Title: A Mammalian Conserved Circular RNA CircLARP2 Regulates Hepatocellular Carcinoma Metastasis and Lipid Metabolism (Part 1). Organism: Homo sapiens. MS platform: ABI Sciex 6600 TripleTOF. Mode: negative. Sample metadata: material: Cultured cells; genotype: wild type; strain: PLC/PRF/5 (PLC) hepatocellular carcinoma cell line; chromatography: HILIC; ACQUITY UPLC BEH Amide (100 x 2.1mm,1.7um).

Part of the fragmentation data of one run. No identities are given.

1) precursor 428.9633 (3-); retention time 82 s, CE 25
peaks = {142.0963: 331, 157.0119: 896, 182.7322: 323, 214.5209: 1000, 248.8506: 304, 316.9778: 328, 385.9253: 374, 463.1209: 346, 542.7194: 351, 550.8558: 350, 762.3845: 372, 1156.8881: 373}

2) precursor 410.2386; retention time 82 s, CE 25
peaks = {190.9283: 159, 215.1125: 245, 274.9043: 241, 325.1861: 160, 395.8038: 150, 410.2377: 1000}

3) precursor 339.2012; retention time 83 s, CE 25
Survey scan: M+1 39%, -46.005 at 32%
peaks = {95.1058: 31, 208.9528: 47, 224.9862: 42, 241.0257: 35, 270.8890: 36, 271.2282: 72, 310.9190: 39, 339.2014: 1000}

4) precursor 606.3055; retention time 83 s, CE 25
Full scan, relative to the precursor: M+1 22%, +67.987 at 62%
peaks = {78.9682: 117, 112.9852: 1000, 165.8598: 136, 242.8467: 138, 291.8876: 150, 300.0713: 136, 307.8474: 146}

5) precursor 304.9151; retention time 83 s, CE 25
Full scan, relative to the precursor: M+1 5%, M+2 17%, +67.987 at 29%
peaks = {146.9607: 162, 174.9559: 1000, 304.9160: 32}

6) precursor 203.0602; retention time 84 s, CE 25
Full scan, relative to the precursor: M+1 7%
peaks = {114.9378: 81, 118.9658: 98, 156.9991: 175, 158.9975: 49, 161.0129: 1000, 175.0654: 21, 175.9873: 22, 201.0450: 28, 203.0601: 215}

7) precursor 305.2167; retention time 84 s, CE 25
peaks = {146.9608: 181, 174.9560: 1000, 305.2164: 173}

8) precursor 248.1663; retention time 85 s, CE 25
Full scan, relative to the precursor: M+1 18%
peaks = {112.9849: 1000, 118.0496: 49, 130.0247: 36, 146.9605: 84, 180.0660: 305, 180.9090: 206, 180.9243: 74, 202.0038: 354, 202.0471: 53, 213.9136: 145, 220.1714: 886, 248.1666: 930}

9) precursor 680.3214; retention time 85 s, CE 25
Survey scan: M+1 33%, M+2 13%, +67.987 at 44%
peaks = {102.9563: 41, 112.9849: 1000, 223.0846: 33, 444.7148: 36, 608.7684: 37, 621.6410: 35}

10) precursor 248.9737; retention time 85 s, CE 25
peaks = {112.9850: 636, 180.9121: 100, 180.9235: 47, 180.9730: 17, 214.2080: 21, 221.1747: 19, 248.9741: 1000}

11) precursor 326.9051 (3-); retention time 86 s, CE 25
peaks = {83.6738: 43, 99.4619: 56, 102.9489: 49, 146.9383: 422, 146.9606: 106, 174.9560: 1000, 190.9281: 300, 193.8858: 53, 214.0407: 103, 219.5779: 50, 229.1975: 55, 242.2514: 49, 242.9447: 75, 283.2444: 210, 456.3377: 50, 791.4165: 49, 913.7142: 59}

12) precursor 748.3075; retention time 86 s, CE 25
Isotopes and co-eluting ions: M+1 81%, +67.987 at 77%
peaks = {93.0009: 56, 100.8970: 57, 112.9850: 1000, 180.9731: 91, 203.1507: 64, 217.8823: 86, 217.9045: 65, 294.0147: 56}

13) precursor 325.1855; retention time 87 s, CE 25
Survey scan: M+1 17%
peaks = {92.0318: 15, 104.9530: 15, 126.9043: 15, 144.9422: 15, 146.9602: 15, 163.1744: 13, 174.9557: 27, 189.0085: 30, 213.8466: 41, 325.1852: 1000}

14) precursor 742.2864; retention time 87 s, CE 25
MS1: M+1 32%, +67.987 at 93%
peaks = {112.9849: 1000, 146.9610: 210, 174.9557: 660, 180.9727: 161, 199.1516: 94, 222.0995: 93, 324.2437: 100}

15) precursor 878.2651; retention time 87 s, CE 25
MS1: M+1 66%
peaks = {112.9850: 703, 117.0307: 205, 135.1770: 204, 174.9563: 1000, 242.9449: 313, 594.4813: 258, 711.3268: 244, 751.8991: 218}

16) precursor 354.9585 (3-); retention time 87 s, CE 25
peaks = {101.1693: 71, 125.5074: 70, 135.6348: 64, 149.2231: 62, 154.3838: 68, 174.9561: 103, 195.4183: 70, 213.7267: 257, 218.9828: 1000, 286.9699: 79, 348.7903: 67, 493.2849: 67, 496.1686: 67}

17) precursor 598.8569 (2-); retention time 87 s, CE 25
peaks = {100.1986: 479, 174.9565: 783, 184.1949: 507, 217.1892: 587, 226.9091: 478, 242.9459: 1000, 293.3700: 559, 366.2058: 495, 916.2773: 557}

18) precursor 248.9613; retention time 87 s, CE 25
peaks = {112.9850: 1000, 136.9096: 21, 180.9120: 127, 180.9233: 83, 180.9735: 33}

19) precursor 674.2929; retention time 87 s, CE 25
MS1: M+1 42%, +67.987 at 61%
peaks = {112.9850: 1000, 118.0835: 45, 126.9047: 56, 180.9731: 106, 270.2834: 49, 285.9701: 49}

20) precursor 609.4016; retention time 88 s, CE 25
peaks = {152.9953: 667, 172.8740: 300, 196.0378: 914, 213.9179: 1000, 283.2418: 426, 293.2502: 597, 315.0482: 378, 327.2346: 610, 448.1679: 395, 524.2794: 542}

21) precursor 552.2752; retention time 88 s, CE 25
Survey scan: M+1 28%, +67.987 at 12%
peaks = {78.9581: 50, 140.0114: 141, 196.0378: 57, 224.0699: 178, 229.1973: 110, 242.0442: 150, 242.0793: 54, 249.1870: 30, 283.2443: 531, 327.2344: 1000}

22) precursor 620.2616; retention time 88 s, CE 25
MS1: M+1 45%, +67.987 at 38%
peaks = {119.9813: 79, 140.0113: 116, 196.0380: 94, 229.1959: 88, 242.0450: 205, 283.2449: 448, 327.2346: 1000, 552.2737: 516}

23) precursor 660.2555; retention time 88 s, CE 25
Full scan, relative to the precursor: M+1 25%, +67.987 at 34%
peaks = {112.9845: 96, 174.9580: 99, 196.0381: 245, 229.1980: 95, 276.1738: 73, 283.2445: 324, 304.9164: 116, 327.2346: 773, 466.0685: 91, 472.9932: 101, 524.2810: 1000, 592.2614: 181}

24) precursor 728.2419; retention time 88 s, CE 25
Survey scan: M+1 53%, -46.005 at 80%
peaks = {89.0127: 110, 112.9850: 265, 136.9088: 136, 196.0388: 169, 208.8917: 122, 231.1090: 137, 283.2446: 241, 304.9146: 252, 327.2350: 511, 524.2836: 1000, 668.2769: 161}

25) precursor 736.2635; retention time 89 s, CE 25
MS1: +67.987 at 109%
peaks = {146.9615: 119, 174.9562: 1000, 242.9451: 86, 346.6874: 91, 429.1993: 91, 558.6800: 90}

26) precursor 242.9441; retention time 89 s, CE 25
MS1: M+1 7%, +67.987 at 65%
peaks = {146.9608: 275, 174.9559: 1000}

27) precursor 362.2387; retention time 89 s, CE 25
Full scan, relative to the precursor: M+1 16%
peaks = {158.9778: 60, 164.9273: 26, 224.0807: 14, 226.9657: 21, 240.8495: 16, 294.8850: 21, 362.2385: 1000}

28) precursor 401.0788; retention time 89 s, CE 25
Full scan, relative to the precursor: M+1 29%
peaks = {112.9850: 653, 313.1006: 621, 322.8729: 126, 331.1101: 1000, 357.0888: 760, 377.1990: 132}

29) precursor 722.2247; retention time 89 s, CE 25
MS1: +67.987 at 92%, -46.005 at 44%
peaks = {98.9390: 94, 112.9852: 91, 174.9563: 159, 213.8428: 368, 236.9501: 112, 298.0032: 216, 325.9958: 173, 457.1958: 202, 608.2341: 1000}

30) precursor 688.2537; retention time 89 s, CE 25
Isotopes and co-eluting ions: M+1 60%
peaks = {242.0449: 217, 283.2434: 236, 327.2351: 953, 472.2423: 225, 552.2750: 1000}

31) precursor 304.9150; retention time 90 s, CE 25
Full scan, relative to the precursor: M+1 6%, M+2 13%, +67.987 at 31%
peaks = {146.9608: 173, 174.9559: 1000, 304.9152: 42}

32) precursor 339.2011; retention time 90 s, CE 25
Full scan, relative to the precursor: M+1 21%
peaks = {176.1628: 6, 214.1906: 18, 313.8856: 6, 339.2013: 1000}

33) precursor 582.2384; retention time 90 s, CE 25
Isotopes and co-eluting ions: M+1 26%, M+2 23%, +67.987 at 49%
peaks = {89.0236: 199, 111.8512: 133, 154.0868: 134, 174.9564: 219, 196.0383: 135, 242.9437: 234, 283.2447: 308, 312.2309: 111, 327.2338: 1000, 342.7928: 136, 351.7239: 130, 389.8193: 102, 524.2814: 982, 582.2410: 268}

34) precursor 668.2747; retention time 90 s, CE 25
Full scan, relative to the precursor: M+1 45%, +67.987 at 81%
peaks = {146.9609: 274, 174.9559: 1000, 183.8809: 97, 214.0898: 295, 301.9520: 126, 344.8176: 118, 468.8069: 119}

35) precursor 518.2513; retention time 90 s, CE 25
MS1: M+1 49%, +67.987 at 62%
peaks = {253.2182: 1000, 301.8967: 68, 450.2648: 604, 472.2052: 148}

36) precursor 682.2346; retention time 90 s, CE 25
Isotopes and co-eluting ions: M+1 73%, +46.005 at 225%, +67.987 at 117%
peaks = {112.9851: 871, 174.9564: 289, 196.0382: 551, 279.9901: 274, 298.0015: 641, 325.9988: 924, 327.2329: 202, 457.1916: 321, 608.2338: 611, 682.2353: 1000}

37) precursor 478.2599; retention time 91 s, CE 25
peaks = {224.0698: 82, 253.2182: 1000}

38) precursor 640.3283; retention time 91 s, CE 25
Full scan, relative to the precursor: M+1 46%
peaks = {92.9278: 326, 96.9689: 432, 161.1371: 332, 163.9215: 324, 214.0772: 1000, 327.2361: 673, 358.9024: 425, 424.6757: 379, 594.2429: 725}

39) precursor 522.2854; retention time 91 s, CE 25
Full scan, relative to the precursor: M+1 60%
peaks = {152.9955: 1000, 171.0051: 80, 174.8393: 47, 214.0501: 152, 435.2529: 370, 522.2847: 60}

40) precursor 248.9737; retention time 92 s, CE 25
peaks = {112.9850: 596, 154.9737: 16, 180.9120: 81, 180.9239: 47, 180.9738: 23, 214.1707: 24, 248.9741: 1000}

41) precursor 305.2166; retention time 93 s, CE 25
peaks = {146.9607: 180, 174.9559: 1000, 305.2163: 132}

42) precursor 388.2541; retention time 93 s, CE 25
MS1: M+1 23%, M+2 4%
peaks = {174.9563: 14, 214.0261: 6, 214.0486: 6, 388.2542: 1000}

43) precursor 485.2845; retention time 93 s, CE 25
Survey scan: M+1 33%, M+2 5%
peaks = {213.8619: 9, 485.2848: 1000}

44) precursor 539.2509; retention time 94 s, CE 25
peaks = {224.0699: 118, 253.2181: 585, 254.2213: 864, 279.9963: 35, 478.2978: 95, 479.3006: 1000}

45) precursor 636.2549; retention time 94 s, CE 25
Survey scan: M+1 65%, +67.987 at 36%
peaks = {125.0963: 134, 196.0394: 255, 201.1143: 152, 214.0266: 251, 214.0503: 268, 227.2028: 185, 303.2342: 1000, 345.8269: 109, 500.2817: 963, 568.2552: 152}

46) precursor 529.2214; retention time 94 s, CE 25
peaks = {78.9584: 27, 111.0605: 25, 140.0115: 61, 196.0376: 44, 224.0697: 47, 242.0446: 66, 259.2457: 23, 260.2477: 59, 303.2340: 330, 304.2376: 1000, 319.8952: 24, 401.4717: 21, 413.0406: 25, 422.3172: 24, 515.7467: 21}

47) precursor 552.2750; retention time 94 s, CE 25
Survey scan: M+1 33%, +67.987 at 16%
peaks = {78.9583: 62, 140.0113: 195, 145.8889: 27, 196.0384: 109, 214.1486: 97, 224.0693: 65, 229.1966: 71, 242.0439: 244, 253.3186: 39, 267.2338: 488, 283.2445: 541, 327.2342: 1000, 363.0567: 32, 473.7424: 35, 492.3126: 153, 552.2732: 133}

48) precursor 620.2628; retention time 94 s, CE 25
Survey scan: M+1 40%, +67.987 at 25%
peaks = {96.9595: 522, 112.9849: 428, 213.7554: 929, 242.0432: 366, 283.2442: 535, 327.2348: 1000, 449.8589: 253, 552.2758: 671}

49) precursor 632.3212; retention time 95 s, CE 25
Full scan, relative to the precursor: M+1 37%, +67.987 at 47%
peaks = {112.9851: 1000, 129.1086: 108, 215.8428: 193, 304.9160: 122, 432.8041: 111}

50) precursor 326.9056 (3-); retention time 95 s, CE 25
peaks = {89.5250: 65, 102.8681: 63, 134.6768: 57, 146.9382: 453, 146.9600: 60, 159.9451: 57, 174.9562: 1000, 190.9281: 390, 213.6280: 205, 283.2420: 80, 313.4092: 60}

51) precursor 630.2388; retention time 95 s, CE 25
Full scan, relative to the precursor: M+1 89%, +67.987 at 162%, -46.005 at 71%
peaks = {76.0094: 108, 134.9345: 111, 149.1334: 123, 196.0392: 225, 217.2135: 167, 223.9642: 155, 267.0138: 140, 298.0021: 526, 423.1675: 133, 480.4193: 133, 496.9806: 139, 584.2299: 1000}

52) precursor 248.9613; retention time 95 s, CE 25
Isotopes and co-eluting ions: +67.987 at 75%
peaks = {112.9850: 1000, 154.9728: 22, 180.9123: 159, 180.9240: 61}

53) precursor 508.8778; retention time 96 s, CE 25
peaks = {152.9958: 145, 174.9561: 155, 227.0331: 71, 281.2495: 1000, 304.9151: 312}

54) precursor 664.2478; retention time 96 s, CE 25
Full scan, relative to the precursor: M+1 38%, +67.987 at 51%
peaks = {102.9560: 229, 202.1334: 217, 242.1811: 200, 261.1071: 226, 303.2351: 1000, 528.2758: 878, 575.3804: 204, 661.4527: 209}

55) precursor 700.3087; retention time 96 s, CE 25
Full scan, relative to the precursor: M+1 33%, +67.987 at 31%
peaks = {101.0753: 100, 112.9849: 1000, 217.8903: 108, 237.0548: 99, 303.1293: 121, 304.9175: 133}

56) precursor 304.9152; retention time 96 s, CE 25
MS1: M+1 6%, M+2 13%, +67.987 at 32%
peaks = {146.9608: 162, 174.9559: 1000, 304.9154: 41}

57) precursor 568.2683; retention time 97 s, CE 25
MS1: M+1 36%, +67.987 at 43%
peaks = {181.2301: 23, 196.0378: 139, 259.2425: 53, 303.2343: 1000, 500.2805: 559}

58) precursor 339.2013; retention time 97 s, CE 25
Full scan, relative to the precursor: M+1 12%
peaks = {158.9278: 14, 288.9016: 15, 310.9228: 14, 339.2014: 1000}

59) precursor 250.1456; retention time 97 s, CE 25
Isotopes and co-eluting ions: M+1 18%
peaks = {76.9710: 12, 103.9194: 26, 112.9851: 39, 113.9882: 32, 123.9455: 14, 179.0485: 12, 181.9161: 18, 215.0179: 18, 215.0385: 21, 250.1457: 1000}

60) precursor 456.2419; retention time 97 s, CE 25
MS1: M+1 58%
peaks = {174.9559: 267, 210.9513: 82, 220.9953: 84, 242.8236: 87, 366.2748: 76, 388.2543: 1000}

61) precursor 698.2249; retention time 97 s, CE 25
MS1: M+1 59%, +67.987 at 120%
peaks = {86.5975: 140, 90.4523: 141, 92.7855: 163, 112.2939: 164, 152.5035: 167, 174.9558: 166, 584.2332: 1000}

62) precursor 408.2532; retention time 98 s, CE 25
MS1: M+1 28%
peaks = {78.9124: 30, 140.0105: 41, 174.9559: 42, 196.0378: 197, 214.1632: 59, 278.9156: 52, 408.2544: 1000}

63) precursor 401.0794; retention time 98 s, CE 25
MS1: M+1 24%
peaks = {112.9849: 678, 180.9725: 138, 248.9100: 124, 264.9371: 97, 313.1005: 472, 316.6852: 113, 331.1103: 1000, 338.8303: 97, 357.0905: 846}
